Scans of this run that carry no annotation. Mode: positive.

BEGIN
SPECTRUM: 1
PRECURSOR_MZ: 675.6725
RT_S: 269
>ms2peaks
    (125.0010,2)
    (184.0728,80)
    (185.0765,24)
    (186.0769,12)
    (303.3054,4)
    (321.3163,12)
    (338.3422,100)
    (657.5173,2)
    (675.6776,42)
END

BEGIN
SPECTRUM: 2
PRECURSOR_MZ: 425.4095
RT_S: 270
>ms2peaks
    (70.0700,8)
    (84.0826,11)
    (88.0772,100)
    (88.1137,77)
    (95.0874,5)
    (134.0900,1)
    (172.9742,7)
    (184.0975,2)
    (201.0532,2)
    (209.1687,2)
    (239.1475,11)
    (255.1376,3)
    (324.1552,2)
    (325.2870,14)
    (326.1607,2)
    (326.2827,3)
    (326.2946,7)
    (425.4059,96)
END

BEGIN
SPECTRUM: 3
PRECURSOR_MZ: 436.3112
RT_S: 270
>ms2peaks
    (57.0716,2)
    (98.9773,2)
    (100.1104,1)
    (127.0872,2)
    (147.1167,4)
    (148.1228,3)
    (149.0230,29)
    (167.0242,6)
    (225.0663,2)
    (261.1458,1)
    (279.1485,4)
    (279.1644,2)
    (281.1133,2)
    (362.1066,2)
    (363.0956,2)
    (374.2735,3)
    (376.2870,20)
    (391.2790,19)
    (418.1624,6)
    (419.1641,100)
    (419.3157,10)
    (436.3116,28)
END

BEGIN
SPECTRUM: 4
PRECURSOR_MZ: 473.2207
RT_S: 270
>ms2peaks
    (57.0721,1)
    (117.0096,2)
    (129.0100,1)
    (147.0204,12)
    (147.1168,3)
    (159.0200,2)
    (165.0307,5)
    (210.9917,3)
    (215.0843,1)
    (225.0673,1)
    (229.0025,4)
    (305.0340,4)
    (361.0971,10)
    (387.1442,1)
    (417.1586,100)
    (473.2211,47)
END

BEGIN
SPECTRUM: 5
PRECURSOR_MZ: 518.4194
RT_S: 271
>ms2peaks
    (55.0595,1)
    (83.0859,2)
    (83.0932,1)
    (88.0784,2)
    (100.1127,48)
    (102.0911,9)
    (223.0477,2)
    (249.0697,1)
    (271.3227,2)
    (305.1277,1)
    (335.1740,10)
    (360.3254,6)
    (361.0948,5)
    (361.1926,17)
    (417.1545,73)
    (417.2570,13)
    (419.3086,3)
    (459.2423,3)
    (473.3153,7)
    (473.3354,4)
    (501.2875,9)
    (518.4174,100)
END

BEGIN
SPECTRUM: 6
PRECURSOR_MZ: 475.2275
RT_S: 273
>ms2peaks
    (147.0194,6)
    (147.1169,4)
    (148.0244,3)
    (149.0241,3)
    (149.1235,2)
    (159.0203,2)
    (165.0280,3)
    (166.0328,2)
    (210.9902,4)
    (212.9913,2)
    (228.9986,3)
    (306.0285,3)
    (306.0451,2)
    (307.0453,4)
    (335.1910,2)
    (361.0925,2)
    (362.1014,4)
    (363.1019,8)
    (417.1621,6)
    (418.1602,26)
    (419.1628,100)
    (475.2259,68)
END

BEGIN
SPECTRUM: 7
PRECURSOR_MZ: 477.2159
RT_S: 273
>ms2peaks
    (57.0727,2)
    (147.1165,2)
    (159.0797,3)
    (193.0407,3)
    (197.1315,1)
    (205.0420,2)
    (213.1638,5)
    (215.1427,10)
    (223.0516,18)
    (241.0615,1)
    (243.1738,4)
    (271.2055,20)
    (279.1146,29)
    (281.1301,1)
    (287.0256,1)
    (297.1252,2)
    (305.0345,17)
    (335.1771,56)
    (343.0848,1)
    (361.0956,41)
    (417.1582,100)
    (477.2202,6)
END

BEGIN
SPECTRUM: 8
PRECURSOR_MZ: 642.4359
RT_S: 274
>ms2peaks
    (105.0709,1)
    (119.0859,19)
    (133.0600,1)
    (211.2033,1)
    (239.2357,4)
    (357.2646,2)
    (385.2939,10)
    (487.3365,6)
    (491.3365,5)
    (505.3478,12)
    (607.4080,2)
    (625.3236,1)
    (625.4037,100)
    (642.4338,50)
END

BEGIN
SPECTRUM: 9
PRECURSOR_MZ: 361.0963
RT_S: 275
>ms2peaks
    (57.0760,3)
    (117.0086,4)
    (147.0160,6)
    (159.0858,5)
    (164.0814,7)
    (165.0129,5)
    (215.1403,10)
    (223.0526,28)
    (225.0667,6)
    (240.9898,26)
    (256.9986,4)
    (257.0133,2)
    (278.9197,4)
    (279.1224,9)
    (301.0431,2)
    (305.0367,31)
    (305.1368,7)
    (361.0998,100)
END

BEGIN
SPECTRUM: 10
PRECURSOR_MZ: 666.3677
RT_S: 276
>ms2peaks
    (223.0478,1)
    (271.2039,2)
    (279.1127,2)
    (335.1766,2)
    (433.1523,3)
    (453.1216,4)
    (509.1810,13)
    (565.2471,8)
    (621.3082,100)
    (666.3663,100)
END

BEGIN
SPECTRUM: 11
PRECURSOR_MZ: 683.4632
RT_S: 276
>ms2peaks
    (223.0497,2)
    (271.2086,1)
    (279.1134,1)
    (280.1158,2)
    (335.1735,1)
    (336.1797,2)
    (337.1823,2)
    (454.1234,4)
    (455.1268,3)
    (500.4393,2)
    (509.1848,4)
    (510.1884,11)
    (511.1890,14)
    (565.2411,1)
    (566.2531,5)
    (567.2528,14)
    (621.3154,4)
    (622.3141,15)
    (623.3160,100)
    (624.3108,1)
    (624.4379,4)
END

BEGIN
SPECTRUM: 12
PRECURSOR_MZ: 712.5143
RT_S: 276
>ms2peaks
    (88.0762,6)
    (88.0842,3)
    (88.1139,32)
    (89.1147,19)
    (90.0904,3)
    (119.0764,2)
    (184.0673,16)
    (509.1865,25)
    (621.3105,100)
    (643.3077,16)
    (644.2866,23)
    (694.3676,55)
    (695.4000,5)
    (695.5135,8)
    (712.5220,28)
END

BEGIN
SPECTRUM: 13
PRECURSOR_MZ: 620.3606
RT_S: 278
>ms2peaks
    (226.9940,1)
    (271.2021,2)
    (298.9486,1)
    (300.9652,1)
    (335.1725,23)
    (415.1422,4)
    (453.1176,12)
    (509.1836,100)
    (525.1921,3)
    (525.2103,5)
    (525.2315,54)
    (527.2488,3)
    (537.2520,19)
    (555.2516,18)
    (560.3391,3)
    (565.2462,78)
    (605.2786,9)
END

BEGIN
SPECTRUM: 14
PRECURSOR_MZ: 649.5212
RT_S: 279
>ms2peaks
    (125.0008,1)
    (184.0726,46)
    (614.2933,2)
    (631.5485,1)
    (649.5243,100)
END

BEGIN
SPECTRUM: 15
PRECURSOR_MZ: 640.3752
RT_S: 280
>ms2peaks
    (223.0524,3)
    (224.0560,3)
    (225.0573,1)
    (271.2058,2)
    (272.2090,3)
    (273.2126,2)
    (279.1151,3)
    (280.1182,3)
    (281.1216,2)
    (335.1780,3)
    (336.1814,4)
    (337.1839,3)
    (453.1237,2)
    (454.1260,3)
    (455.1286,7)
    (509.1857,3)
    (510.1880,15)
    (511.1910,26)
    (566.2506,8)
    (567.2532,28)
    (622.3137,6)
    (623.3151,100)
END

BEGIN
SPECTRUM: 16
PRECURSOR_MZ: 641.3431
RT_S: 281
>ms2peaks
    (223.0523,1)
    (224.0550,1)
    (225.0570,1)
    (272.2102,1)
    (273.2135,1)
    (280.1180,2)
    (281.1193,1)
    (336.1819,2)
    (337.1843,2)
    (454.1246,1)
    (455.1277,3)
    (456.1304,3)
    (510.1886,3)
    (511.1901,7)
    (512.1941,17)
    (567.2543,5)
    (568.2560,15)
    (623.3138,6)
    (624.3193,100)
    (641.3473,18)
END

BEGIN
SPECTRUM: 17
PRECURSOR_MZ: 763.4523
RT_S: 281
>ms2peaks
    (143.1193,14)
    (143.1547,100)
    (509.1923,1)
    (621.3114,3)
    (643.2897,2)
    (703.2956,20)
    (719.3023,1)
    (719.3209,1)
    (721.3000,2)
    (763.4544,50)
END

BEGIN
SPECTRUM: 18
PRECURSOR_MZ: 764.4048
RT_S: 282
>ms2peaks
    (102.0921,3)
    (143.1182,8)
    (143.1550,47)
    (144.1019,1)
    (144.1168,4)
    (144.1558,16)
    (271.2003,1)
    (271.2147,1)
    (335.1809,4)
    (453.1196,5)
    (509.1871,16)
    (565.2491,19)
    (579.5375,2)
    (621.3083,100)
    (622.3212,2)
    (644.2963,6)
    (663.3174,11)
    (703.3101,2)
    (704.3056,17)
    (722.2393,1)
    (723.2543,2)
END

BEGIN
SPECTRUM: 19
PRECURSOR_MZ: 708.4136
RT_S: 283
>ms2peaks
    (88.0767,21)
    (88.1136,100)
    (509.1833,5)
    (565.2476,5)
    (621.3090,48)
    (706.1459,6)
END

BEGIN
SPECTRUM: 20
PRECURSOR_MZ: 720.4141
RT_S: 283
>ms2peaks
    (55.0578,1)
    (83.0874,2)
    (100.1136,20)
    (509.1847,1)
    (565.2456,1)
    (621.3091,21)
    (718.1125,2)
    (720.4120,100)
END

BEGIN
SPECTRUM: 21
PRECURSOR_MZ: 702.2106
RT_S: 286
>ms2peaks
    (149.0416,3)
    (184.0717,22)
    (207.0314,4)
    (221.0851,5)
    (223.0614,18)
    (266.9969,16)
    (281.0494,17)
    (297.0837,9)
    (312.3243,27)
    (315.0916,1)
    (341.0165,19)
    (355.0699,63)
    (371.1020,54)
    (429.0882,37)
    (445.1217,37)
    (463.1286,2)
    (503.0947,2)
    (644.2982,10)
    (651.1306,3)
    (661.3174,2)
    (667.1634,14)
    (702.2115,100)
END

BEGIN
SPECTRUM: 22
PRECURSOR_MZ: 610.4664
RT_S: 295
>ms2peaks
    (100.1166,2)
    (165.0899,33)
    (266.9926,1)
    (355.0643,6)
    (400.9987,2)
    (431.3889,100)
    (494.2504,1)
    (550.3069,2)
    (593.4289,3)
    (593.4542,2)
    (610.4615,52)
END

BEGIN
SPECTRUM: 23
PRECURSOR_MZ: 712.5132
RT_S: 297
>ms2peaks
    (74.0954,1)
    (88.0773,13)
    (88.1143,33)
    (100.1103,4)
    (313.2666,4)
    (625.4086,12)
    (652.2928,3)
    (712.5200,100)
END

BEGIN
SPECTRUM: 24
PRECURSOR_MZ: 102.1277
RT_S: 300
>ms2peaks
    (57.0708,1)
    (58.0684,8)
    (60.0480,81)
    (60.0845,13)
    (72.0841,1)
    (74.0998,7)
    (84.0847,1)
    (102.1293,100)
END

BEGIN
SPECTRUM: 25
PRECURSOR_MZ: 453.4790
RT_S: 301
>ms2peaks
    (88.1107,15)
    (100.1096,22)
    (117.0686,5)
    (127.0859,5)
    (239.1522,21)
    (354.2798,34)
    (354.3600,25)
    (354.3834,34)
    (366.3801,51)
    (435.3650,19)
    (453.4797,100)
END

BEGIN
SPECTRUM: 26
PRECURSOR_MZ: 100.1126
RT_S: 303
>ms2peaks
    (53.0415,3)
    (55.0580,100)
    (83.0876,76)
    (100.1139,71)
END

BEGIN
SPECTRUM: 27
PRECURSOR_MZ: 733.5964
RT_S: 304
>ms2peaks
    (184.0731,31)
    (657.5305,1)
    (675.5418,100)
    (733.5949,15)
END

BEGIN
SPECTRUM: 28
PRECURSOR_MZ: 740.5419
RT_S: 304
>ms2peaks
    (88.1133,35)
    (119.0851,4)
    (184.0692,15)
    (359.2553,28)
    (385.3001,15)
    (501.3720,12)
    (514.4658,9)
    (519.3692,16)
    (616.4131,24)
    (617.4012,32)
    (638.4579,87)
    (639.4493,7)
    (640.4348,14)
    (653.4396,33)
    (681.4488,11)
    (697.5206,100)
    (697.5448,11)
    (698.5007,22)
    (698.5383,51)
    (720.5186,11)
    (722.4893,15)
    (722.5231,11)
END

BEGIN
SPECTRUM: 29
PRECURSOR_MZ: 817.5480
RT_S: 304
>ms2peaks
    (163.1112,8)
    (184.0729,1)
    (219.1749,11)
    (264.2642,1)
    (444.2161,4)
    (470.2287,4)
    (475.2627,4)
    (503.2901,9)
    (526.2875,3)
    (558.2466,2)
    (576.2664,25)
    (632.3315,39)
    (688.3948,74)
    (697.5189,2)
    (713.4879,17)
    (744.4535,19)
    (755.4803,1)
    (757.5255,4)
    (757.5505,2)
    (759.5718,4)
    (800.5048,4)
    (817.5458,100)
END

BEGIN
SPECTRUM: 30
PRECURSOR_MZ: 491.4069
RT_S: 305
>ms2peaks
    (59.0626,24)
    (83.0879,4)
    (84.0900,4)
    (100.1132,100)
    (101.1150,35)
    (149.0277,4)
    (328.2529,5)
    (329.2496,1)
    (329.2714,5)
    (348.1790,4)
    (357.2900,5)
    (357.3047,3)
    (392.2813,4)
    (392.3000,4)
    (408.1897,4)
    (474.2578,6)
    (489.8413,6)
END

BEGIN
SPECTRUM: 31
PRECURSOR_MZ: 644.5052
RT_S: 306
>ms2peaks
    (123.1181,1)
    (125.0975,1)
    (133.0818,1)
    (171.1004,5)
    (227.1289,22)
    (239.2354,1)
    (371.2415,19)
    (439.3780,36)
    (459.2763,4)
    (465.3457,2)
    (483.3694,88)
    (609.4701,65)
    (627.4836,4)
    (644.5026,100)
END

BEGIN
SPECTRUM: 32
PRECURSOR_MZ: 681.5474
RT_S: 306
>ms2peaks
    (59.0639,2)
    (60.0636,1)
    (86.0983,1)
    (184.0750,1)
    (186.0704,2)
    (271.2168,1)
    (335.1724,1)
    (453.1087,1)
    (468.4721,3)
    (474.4655,1)
    (474.4848,1)
    (492.4802,1)
    (498.4808,16)
    (509.1816,4)
    (565.2427,4)
    (621.3093,17)
    (622.3241,1)
    (622.4772,28)
    (664.4540,1)
    (679.3751,1)
    (681.5483,100)
END

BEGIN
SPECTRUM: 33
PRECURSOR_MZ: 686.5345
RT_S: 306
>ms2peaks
    (59.0634,8)
    (146.9758,1)
    (184.0730,15)
    (381.3053,1)
    (437.3643,1)
    (440.8009,1)
    (474.4684,2)
    (492.4688,2)
    (514.4611,10)
    (626.2738,1)
    (638.4338,4)
    (638.4602,18)
    (651.3345,2)
    (651.3531,5)
    (668.5181,7)
    (669.4257,2)
    (675.5405,35)
    (684.3690,1)
    (686.5378,100)
END

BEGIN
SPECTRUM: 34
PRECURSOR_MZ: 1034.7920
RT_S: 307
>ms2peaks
    (413.2641,1)
    (514.4466,8)
    (638.4595,44)
    (644.2953,4)
    (697.4936,19)
    (697.5267,100)
    (698.5183,6)
    (1034.8031,19)
END

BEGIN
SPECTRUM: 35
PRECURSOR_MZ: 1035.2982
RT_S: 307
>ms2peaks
    (514.4490,10)
    (638.4438,46)
    (639.4697,22)
    (697.4817,9)
    (697.5228,100)
    (698.5214,40)
    (698.5550,13)
    (973.4633,7)
    (1035.2844,26)
END

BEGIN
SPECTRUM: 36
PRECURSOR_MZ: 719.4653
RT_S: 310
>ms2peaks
    (86.0976,4)
    (99.0919,7)
    (100.1121,3)
    (125.0011,5)
    (163.1110,3)
    (184.0729,100)
    (203.1343,3)
    (219.1739,96)
    (496.2679,6)
    (496.2883,5)
    (616.4084,22)
    (646.3693,3)
    (656.4908,3)
    (659.2349,3)
    (659.2820,5)
    (683.5520,4)
    (701.5446,5)
    (702.4118,12)
    (702.4474,91)
END

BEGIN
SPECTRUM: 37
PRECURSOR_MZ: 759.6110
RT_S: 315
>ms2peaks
    (184.0733,27)
    (683.5480,1)
    (701.5592,100)
    (759.6053,21)
END

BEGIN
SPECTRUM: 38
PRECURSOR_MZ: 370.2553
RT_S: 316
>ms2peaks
    (86.0999,3)
    (100.1182,3)
    (118.9215,13)
    (162.9467,26)
    (222.0190,10)
    (252.1520,2)
    (262.2475,20)
    (262.2634,3)
    (271.1356,7)
    (328.0855,5)
    (355.2557,4)
    (361.2506,28)
    (370.2562,100)
END

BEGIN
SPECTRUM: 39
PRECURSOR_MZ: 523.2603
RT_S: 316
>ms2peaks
    (77.0379,1)
    (91.0548,1)
    (107.0489,8)
    (115.0510,5)
    (117.0708,2)
    (121.0649,1)
    (129.0769,1)
    (131.0489,3)
    (131.0836,8)
    (141.0719,2)
    (144.0543,4)
    (145.0641,3)
    (147.0814,4)
    (159.0194,11)
    (159.0802,44)
    (215.0835,11)
    (253.1220,12)
    (523.2603,100)
END

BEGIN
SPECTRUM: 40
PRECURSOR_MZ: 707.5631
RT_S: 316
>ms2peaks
    (184.0697,2)
    (185.0813,1)
    (262.2606,1)
    (494.4939,3)
    (500.4826,2)
    (518.4775,1)
    (524.4971,16)
    (648.4922,21)
    (707.5654,100)
END

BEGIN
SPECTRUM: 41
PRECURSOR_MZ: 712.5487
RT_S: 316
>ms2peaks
    (59.0632,4)
    (88.0732,1)
    (100.1160,4)
    (146.9824,4)
    (184.0751,36)
    (439.2852,2)
    (500.4784,6)
    (518.4955,5)
    (529.4738,2)
    (540.4696,22)
    (541.4664,2)
    (621.3460,3)
    (653.4691,9)
    (664.4701,38)
    (667.4683,6)
    (683.5296,2)
    (695.4949,12)
    (700.4766,10)
    (701.4841,2)
    (701.5552,100)
    (701.5916,6)
    (710.2828,1)
END

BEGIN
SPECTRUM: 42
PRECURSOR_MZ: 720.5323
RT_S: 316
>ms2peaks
    (100.1132,2)
    (415.1807,2)
    (500.4828,1)
    (518.4910,1)
    (621.3464,100)
    (690.9995,1)
    (720.5328,14)
END

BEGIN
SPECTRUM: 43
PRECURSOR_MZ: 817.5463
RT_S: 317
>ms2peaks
    (163.1123,1)
    (184.0736,1)
    (203.1379,2)
    (217.1568,8)
    (219.1750,50)
    (260.1665,2)
    (346.1764,9)
    (554.3478,1)
    (564.3401,30)
    (576.2702,4)
    (632.3130,4)
    (632.3373,8)
    (688.3848,9)
    (688.4106,5)
    (723.5396,2)
    (744.4501,4)
    (756.4608,1)
    (759.5660,10)
    (761.4890,3)
    (772.5499,2)
    (782.5103,15)
    (817.5404,100)
END

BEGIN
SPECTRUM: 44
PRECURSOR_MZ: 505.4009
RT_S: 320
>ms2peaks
    (59.0628,56)
    (470.2538,13)
    (505.4070,100)
END

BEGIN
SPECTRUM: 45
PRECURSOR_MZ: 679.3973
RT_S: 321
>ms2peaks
    (59.0632,47)
    (184.0735,100)
    (185.0798,23)
    (186.0757,8)
    (619.1930,11)
    (621.3489,12)
END

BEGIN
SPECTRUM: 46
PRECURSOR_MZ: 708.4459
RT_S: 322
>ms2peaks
    (88.0770,12)
    (88.1134,71)
    (184.0752,16)
    (186.0756,6)
    (415.1904,3)
    (525.4969,6)
    (621.3479,100)
    (632.3153,4)
    (648.2496,4)
    (649.4968,20)
    (690.3832,5)
    (691.3320,5)
END

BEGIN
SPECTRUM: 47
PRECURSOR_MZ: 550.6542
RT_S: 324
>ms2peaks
    (83.0868,4)
    (89.0560,19)
    (100.1148,100)
    (102.1278,9)
    (133.0876,37)
    (181.0881,6)
    (239.1460,35)
    (239.1551,21)
    (351.2621,33)
    (351.2791,8)
    (550.6595,21)
END

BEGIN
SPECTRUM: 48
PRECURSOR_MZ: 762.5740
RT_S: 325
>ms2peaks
    (184.0735,16)
    (576.5015,1)
    (689.5513,1)
    (704.5206,100)
    (762.5750,29)
END

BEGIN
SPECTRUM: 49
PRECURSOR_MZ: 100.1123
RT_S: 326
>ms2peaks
    (53.0423,5)
    (55.0579,100)
    (83.0878,78)
    (100.1142,71)
END

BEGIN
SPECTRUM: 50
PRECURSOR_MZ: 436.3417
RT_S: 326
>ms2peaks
    (84.0835,5)
    (100.1108,3)
    (121.0260,2)
    (149.0234,68)
    (167.0301,6)
    (279.1549,7)
    (353.1820,17)
    (353.2112,17)
    (355.2528,11)
    (391.2836,100)
    (419.3229,3)
    (436.3383,99)
END

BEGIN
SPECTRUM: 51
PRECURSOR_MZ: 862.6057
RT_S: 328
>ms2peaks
    (184.0728,13)
    (602.5182,3)
    (775.5728,1)
    (777.5177,3)
    (802.5085,1)
    (804.5511,100)
    (862.6059,24)
END

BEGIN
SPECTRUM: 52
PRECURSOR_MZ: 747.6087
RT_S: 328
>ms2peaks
    (184.0735,32)
    (671.5647,1)
    (689.5580,100)
    (747.6011,44)
END

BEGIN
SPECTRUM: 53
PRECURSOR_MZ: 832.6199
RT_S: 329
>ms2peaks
    (184.0732,20)
    (503.2925,1)
    (504.2926,1)
    (550.3478,2)
    (563.3396,1)
    (592.3924,2)
    (607.4064,2)
    (647.4451,13)
    (647.5093,1)
    (649.5079,1)
    (676.4553,4)
    (687.4855,4)
    (690.4309,1)
    (728.5137,2)
    (730.5569,1)
    (731.5465,1)
    (732.5388,1)
    (733.5427,1)
    (750.5713,1)
    (774.5625,100)
    (776.5103,1)
    (801.5187,1)
END

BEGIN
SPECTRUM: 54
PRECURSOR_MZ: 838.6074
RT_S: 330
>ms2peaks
    (184.0732,12)
    (694.4490,1)
    (753.5219,4)
    (780.5519,100)
    (838.6039,21)
END

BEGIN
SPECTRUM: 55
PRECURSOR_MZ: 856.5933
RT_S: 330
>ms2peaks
    (59.0633,3)
    (184.0739,6)
    (542.3057,1)
    (593.4008,1)
    (628.2769,1)
    (631.4234,1)
    (673.5004,1)
    (752.5281,1)
    (753.5358,1)
    (754.5452,2)
    (755.5463,4)
    (756.5419,1)
    (757.5400,2)
    (776.5131,1)
    (777.5037,1)
    (794.4927,1)
    (796.4807,1)
    (796.5161,2)
    (798.5617,10)
    (810.5690,1)
    (812.5123,1)
    (856.5880,100)
END

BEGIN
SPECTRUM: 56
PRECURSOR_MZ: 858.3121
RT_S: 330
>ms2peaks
    (100.1126,12)
    (595.4534,4)
    (776.5190,29)
    (776.5451,4)
    (777.5292,4)
    (800.5561,3)
    (826.9949,2)
    (858.3112,100)
END

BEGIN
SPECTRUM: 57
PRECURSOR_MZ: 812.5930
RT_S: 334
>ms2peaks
    (184.0728,15)
    (502.3309,1)
    (576.5065,3)
    (625.5101,1)
    (627.5240,4)
    (752.5279,4)
    (754.5344,100)
    (812.5884,47)
END

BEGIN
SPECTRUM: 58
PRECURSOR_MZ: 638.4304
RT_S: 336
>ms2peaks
    (88.0787,4)
    (88.1123,20)
    (223.0535,3)
    (271.2041,5)
    (279.1094,4)
    (297.1245,1)
    (335.1758,4)
    (397.0660,1)
    (439.2050,4)
    (453.1181,5)
    (495.2543,1)
    (509.1793,19)
    (509.2094,4)
    (551.3093,2)
    (551.3428,2)
    (565.2521,15)
    (621.3116,100)
    (638.4300,92)
END

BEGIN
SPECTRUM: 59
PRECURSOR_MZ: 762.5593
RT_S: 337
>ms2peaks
    (184.0728,16)
    (310.3110,1)
    (311.3111,1)
    (337.2775,1)
    (498.3199,1)
    (621.4884,14)
    (675.5363,1)
    (704.5197,1)
    (745.4434,1)
    (760.1373,1)
    (762.5621,100)
END

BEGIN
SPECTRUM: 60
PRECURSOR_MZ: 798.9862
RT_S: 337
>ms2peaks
    (124.9991,4)
    (184.0760,100)
END

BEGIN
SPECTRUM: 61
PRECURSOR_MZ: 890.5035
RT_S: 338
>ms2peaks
    (184.0722,2)
    (327.2835,3)
    (610.3233,100)
    (613.5186,55)
    (804.5239,2)
    (805.4822,3)
    (805.5614,1)
    (807.5099,5)
    (807.5292,2)
    (808.4948,10)
    (808.5225,24)
    (828.4874,63)
    (832.5380,1)
    (832.5745,4)
    (832.5950,2)
    (849.4257,10)
    (849.4635,4)
    (873.4913,2)
    (873.5435,5)
    (873.5731,2)
    (873.5977,1)
    (890.4952,68)
END

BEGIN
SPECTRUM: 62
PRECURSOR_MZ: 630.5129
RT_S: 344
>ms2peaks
    (57.0762,1)
    (100.1134,7)
    (105.0003,4)
    (263.1344,2)
    (273.1897,2)
    (291.1937,2)
    (345.2083,10)
    (493.4934,1)
    (531.2690,5)
    (531.4071,100)
    (630.5092,69)
END

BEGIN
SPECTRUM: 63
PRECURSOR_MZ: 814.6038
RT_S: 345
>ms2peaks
    (184.0732,14)
    (756.5517,100)
    (814.6013,25)
END

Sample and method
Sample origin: Homo sapiens
Clinical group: healthy control
Treatment: peak exercise
Material: plasma
Method: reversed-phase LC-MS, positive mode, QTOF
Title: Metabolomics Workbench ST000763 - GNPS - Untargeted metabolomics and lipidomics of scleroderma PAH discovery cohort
